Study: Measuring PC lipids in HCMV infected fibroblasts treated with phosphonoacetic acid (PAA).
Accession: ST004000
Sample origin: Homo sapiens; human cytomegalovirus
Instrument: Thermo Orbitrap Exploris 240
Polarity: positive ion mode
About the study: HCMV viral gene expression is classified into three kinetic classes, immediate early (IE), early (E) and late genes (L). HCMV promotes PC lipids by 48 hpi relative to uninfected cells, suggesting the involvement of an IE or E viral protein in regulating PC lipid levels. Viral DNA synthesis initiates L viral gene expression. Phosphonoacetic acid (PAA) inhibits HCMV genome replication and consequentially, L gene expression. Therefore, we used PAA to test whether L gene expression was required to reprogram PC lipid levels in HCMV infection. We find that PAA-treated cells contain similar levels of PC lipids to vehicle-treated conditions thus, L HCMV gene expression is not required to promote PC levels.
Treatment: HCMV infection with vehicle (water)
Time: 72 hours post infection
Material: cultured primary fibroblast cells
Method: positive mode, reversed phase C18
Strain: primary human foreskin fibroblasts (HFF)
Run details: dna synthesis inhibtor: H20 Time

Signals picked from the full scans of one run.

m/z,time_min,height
911.7504,6.08,5.4e5
750.6005,6.08,3.9e5
360.3237,6.08,3.9e5
321.3152,6.08,3.1e5
606.4491,6.08,2.9e5
397.4153,6.08,2.6e5
1082.6924,6.10,7.3e5
673.5274,6.10,6.6e5
650.4754,6.10,4.8e5
338.2843,6.10,4.6e5
558.4725,6.10,3.2e5
722.5324,6.10,2.3e5
592.4392,6.11,2.2e5
1022.6620,6.13,3.2e5
1044.6449,6.13,2.8e5
367.2632,6.13,2.6e5
282.2216,6.13,1.5e5
969.7929,6.14,3.0e5
362.3055,6.14,2.4e5
345.2788,6.14,1.1e5
424.8969,6.14,9.4e4
764.5435,6.16,7.5e5
747.5162,6.16,4.7e5
791.4810,6.16,4.2e5
719.5692,6.16,4.1e5
812.5424,6.16,3.6e5
372.1011,6.16,2.1e5
736.5458,6.16,1.7e5
802.5950,6.16,1.6e5
927.4562,6.16,1.2e5
769.4987,6.18,7.0e5
577.4207,6.18,5.6e5
355.0699,6.18,5.1e5
371.1013,6.18,4.6e5
467.4935,6.18,3.5e5
1027.8351,6.18,1.4e5
306.2769,6.18,1.2e5
887.6928,6.19,3.5e5
661.5281,6.19,2.3e5
230.2114,6.19,1.3e5
